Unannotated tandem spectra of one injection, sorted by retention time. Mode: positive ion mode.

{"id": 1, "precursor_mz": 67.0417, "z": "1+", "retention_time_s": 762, "ions": [[65.0386, 1000], [60.2749, 236], [55.8050, 267], [54.0461, 236], [53.0025, 299], [50.6847, 233]]}

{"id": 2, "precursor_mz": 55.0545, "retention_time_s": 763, "ions": [[55.0545, 1000], [53.0389, 379], [53.0025, 181], [51.5977, 14], [51.0233, 19]]}

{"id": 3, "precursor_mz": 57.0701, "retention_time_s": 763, "ions": [[53.0025, 1000]]}

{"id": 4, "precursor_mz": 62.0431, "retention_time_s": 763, "ions": [[62.0432, 1000], [62.0368, 704]]}

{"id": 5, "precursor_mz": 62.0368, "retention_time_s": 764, "ions": [[62.0368, 1000], [54.3351, 52], [52.8824, 62], [52.6281, 53]]}

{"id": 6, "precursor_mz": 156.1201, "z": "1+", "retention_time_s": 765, "ions": [[133.1041, 384], [132.9765, 33], [123.0831, 47], [113.9636, 49], [105.0729, 1000], [93.0366, 50], [77.0415, 103], [72.9372, 35]]}

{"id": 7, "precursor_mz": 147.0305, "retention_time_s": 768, "ions": [[147.0308, 48], [142.0253, 178], [128.9506, 57], [124.0148, 1000], [123.9642, 411], [122.0188, 42], [119.0855, 60], [105.9535, 34], [105.0699, 37], [97.0076, 43], [91.0541, 44], [64.9274, 64]]}

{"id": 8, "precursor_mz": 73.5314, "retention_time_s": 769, "ions": [[59.5213, 50], [56.0579, 66], [55.0545, 1000], [53.0389, 35]]}

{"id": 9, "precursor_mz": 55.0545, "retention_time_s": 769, "ions": [[55.0545, 1000], [53.0389, 364], [53.0025, 187], [51.0232, 15]]}

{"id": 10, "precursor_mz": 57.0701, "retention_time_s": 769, "ions": [[53.0025, 1000]]}

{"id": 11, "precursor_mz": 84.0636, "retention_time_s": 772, "ions": [[81.0314, 119], [58.9184, 117], [56.0497, 1000]]}

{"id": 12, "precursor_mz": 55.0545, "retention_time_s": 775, "ions": [[55.0545, 1000], [53.0389, 368], [53.0025, 180], [50.0046, 18]]}

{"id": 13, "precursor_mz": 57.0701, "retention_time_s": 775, "ions": [[53.0025, 1000]]}

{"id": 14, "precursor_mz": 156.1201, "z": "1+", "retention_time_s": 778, "ions": [[133.1042, 398], [131.9739, 33], [123.0836, 43], [114.9657, 37], [113.9635, 30], [105.0729, 1000], [93.0365, 42], [77.0418, 113], [72.9372, 34]]}

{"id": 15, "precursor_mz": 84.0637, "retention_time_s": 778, "ions": [[68.1555, 117], [67.4918, 120], [56.0498, 1000]]}

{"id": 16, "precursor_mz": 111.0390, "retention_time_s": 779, "ions": [[109.0277, 58], [106.0148, 150], [97.0094, 1000], [88.0041, 546], [83.0491, 37], [57.9350, 33], [55.0545, 43]]}

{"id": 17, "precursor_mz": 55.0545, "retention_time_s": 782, "ions": [[55.0545, 1000], [53.0389, 352], [53.0025, 150], [51.0233, 23]]}

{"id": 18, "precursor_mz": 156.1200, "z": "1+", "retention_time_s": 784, "ions": [[133.1042, 422], [132.9762, 39], [131.9740, 50], [123.0836, 47], [114.9653, 60], [113.9635, 82], [105.0729, 1000], [93.0366, 60], [90.9478, 41], [77.0418, 112], [72.9371, 42]]}

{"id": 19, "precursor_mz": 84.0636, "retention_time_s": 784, "ions": [[71.3440, 164], [59.1883, 156], [56.0498, 1000]]}

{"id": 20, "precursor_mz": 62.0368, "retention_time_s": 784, "ions": [[62.0369, 1000], [59.6983, 59]]}

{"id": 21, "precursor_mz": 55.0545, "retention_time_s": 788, "ions": [[55.0545, 1000], [53.0389, 341], [53.0025, 179]]}

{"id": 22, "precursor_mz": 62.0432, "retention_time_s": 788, "ions": [[62.0432, 1000], [59.3450, 41]]}

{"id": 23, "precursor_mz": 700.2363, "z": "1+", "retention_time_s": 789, "ions": [[700.2365, 491], [664.2599, 96], [662.2606, 46], [641.1644, 43], [626.2831, 56], [517.1712, 33], [240.0989, 42], [184.0733, 1000], [125.0000, 35], [104.1070, 212], [86.0963, 154]]}

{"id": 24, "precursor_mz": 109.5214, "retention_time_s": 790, "ions": [[96.0092, 270], [87.0039, 1000], [86.0061, 35], [81.0698, 47], [77.9984, 42], [67.0543, 143]]}

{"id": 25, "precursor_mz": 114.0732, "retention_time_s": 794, "ions": [[108.9582, 164], [91.0573, 325], [90.9476, 665], [73.0468, 80], [72.9371, 1000], [72.0808, 35], [71.0291, 40]]}

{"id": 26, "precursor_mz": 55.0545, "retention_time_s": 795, "ions": [[55.0545, 1000], [53.4624, 43], [53.0389, 390], [53.0025, 200], [51.7470, 38]]}

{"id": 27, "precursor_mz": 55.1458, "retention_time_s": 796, "ions": [[53.0389, 1000], [53.0025, 500]]}

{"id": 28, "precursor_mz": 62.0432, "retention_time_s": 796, "ions": [[62.0432, 1000], [62.0369, 608]]}

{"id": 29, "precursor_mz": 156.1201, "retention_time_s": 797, "ions": [[133.1041, 337], [132.9758, 121], [131.9741, 87], [123.0835, 39], [121.0678, 39], [114.9652, 146], [113.9635, 138], [105.0729, 1000], [93.0366, 54], [91.9481, 32], [90.9476, 71], [87.0624, 32], [77.0416, 104], [73.9374, 38], [72.9371, 107]]}

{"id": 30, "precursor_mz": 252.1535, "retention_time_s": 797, "ions": [[252.1565, 67], [232.1228, 119], [184.0731, 1000], [124.9995, 53], [119.1512, 51], [113.0533, 160], [86.0965, 74], [78.0626, 49]]}

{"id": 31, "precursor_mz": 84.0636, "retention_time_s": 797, "ions": [[56.0497, 1000]]}

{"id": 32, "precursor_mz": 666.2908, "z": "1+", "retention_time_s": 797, "ions": [[666.2900, 163], [184.0731, 1000], [104.1069, 307], [86.0962, 40]]}

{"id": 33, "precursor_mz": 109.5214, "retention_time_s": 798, "ions": [[96.0092, 223], [87.0039, 1000], [86.0062, 35], [77.9985, 53]]}

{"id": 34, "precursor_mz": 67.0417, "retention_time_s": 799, "ions": [[65.0387, 1000], [53.0026, 647], [52.1597, 517], [50.2825, 510]]}

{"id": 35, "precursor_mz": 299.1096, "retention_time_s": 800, "ions": [[299.1095, 1000], [281.2663, 137], [245.8516, 74], [206.1040, 64], [196.1417, 69], [184.0732, 191], [157.1009, 60], [104.1073, 63], [92.0820, 63], [60.0447, 190]]}

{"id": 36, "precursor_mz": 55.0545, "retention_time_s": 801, "ions": [[55.0545, 1000], [53.0389, 379], [53.0025, 189]]}

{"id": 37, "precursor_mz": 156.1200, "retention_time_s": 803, "ions": [[133.1042, 346], [132.9760, 105], [131.9741, 84], [123.0835, 42], [121.0677, 32], [114.9660, 134], [113.9635, 141], [105.0729, 1000], [93.0366, 51], [91.9481, 37], [90.9476, 75], [77.0416, 95], [73.9374, 47], [72.9371, 101]]}

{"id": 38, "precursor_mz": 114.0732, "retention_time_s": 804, "ions": [[108.9582, 185], [91.0572, 177], [90.9476, 667], [73.0467, 46], [72.9371, 1000]]}

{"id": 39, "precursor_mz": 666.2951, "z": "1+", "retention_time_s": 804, "ions": [[666.2975, 150], [184.0731, 1000], [104.1068, 330], [86.0963, 50]]}

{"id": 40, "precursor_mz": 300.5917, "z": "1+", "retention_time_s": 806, "ions": [[282.2794, 649], [264.9870, 587], [259.0714, 824], [199.0151, 855], [186.0377, 596], [184.0730, 1000], [105.0331, 895], [53.0105, 392]]}

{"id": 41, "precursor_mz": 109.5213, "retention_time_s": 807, "ions": [[96.0092, 211], [87.0039, 1000], [77.9986, 54]]}

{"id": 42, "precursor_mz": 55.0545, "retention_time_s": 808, "ions": [[55.0545, 1000], [53.1804, 68], [53.0389, 350], [53.0024, 131]]}

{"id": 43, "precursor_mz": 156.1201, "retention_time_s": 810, "ions": [[133.1041, 353], [132.9758, 75], [131.9741, 65], [123.0834, 35], [121.0678, 34], [114.9652, 84], [113.9635, 90], [105.0729, 1000], [93.0365, 56], [90.9476, 59], [77.0416, 101], [73.9375, 33], [72.9370, 84]]}

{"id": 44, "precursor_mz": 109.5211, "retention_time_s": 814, "ions": [[96.0092, 276], [87.0039, 1000], [86.0062, 37], [77.9986, 36]]}

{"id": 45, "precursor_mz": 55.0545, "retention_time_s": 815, "ions": [[55.0545, 1000], [53.1305, 53], [53.0388, 343], [53.0025, 171], [52.1352, 47], [51.2578, 51]]}

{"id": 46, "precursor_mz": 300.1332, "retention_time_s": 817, "ions": [[300.1330, 298], [282.2786, 1000], [264.2680, 67], [252.2679, 112], [56.0497, 43]]}

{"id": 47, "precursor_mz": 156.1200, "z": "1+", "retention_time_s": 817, "ions": [[133.1042, 342], [132.9761, 42], [131.9740, 36], [123.0832, 33], [121.0678, 36], [114.9656, 52], [113.9635, 60], [105.0729, 1000], [93.0366, 57], [77.0416, 110], [72.9371, 60]]}

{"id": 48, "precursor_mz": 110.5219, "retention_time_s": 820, "ions": [[106.0147, 34], [97.0094, 366], [96.0092, 200], [90.9475, 36], [88.0040, 324], [87.0039, 1000], [77.9985, 56], [72.9370, 40]]}

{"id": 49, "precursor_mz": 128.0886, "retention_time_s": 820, "ions": [[128.0888, 68], [123.0831, 31], [105.0729, 961], [100.0755, 31], [96.9947, 59], [95.0521, 34], [93.0365, 362], [82.0650, 92], [81.0001, 150], [79.0209, 64], [77.0416, 1000], [75.0260, 49], [62.9898, 112], [59.0313, 70]]}

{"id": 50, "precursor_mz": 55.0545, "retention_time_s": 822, "ions": [[55.0545, 1000], [53.0389, 338], [53.0026, 188]]}

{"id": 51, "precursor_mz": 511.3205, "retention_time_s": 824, "ions": [[314.2768, 42], [199.0921, 230], [198.0887, 748], [185.0767, 176], [184.0731, 1000], [139.0152, 35], [105.1102, 119], [104.1068, 531], [86.0963, 126], [60.0810, 33]]}

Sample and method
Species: Homo sapiens
Sample: material: serum; method: LC-MS/MS positive, data-dependent MS2 setting IE2
Dataset: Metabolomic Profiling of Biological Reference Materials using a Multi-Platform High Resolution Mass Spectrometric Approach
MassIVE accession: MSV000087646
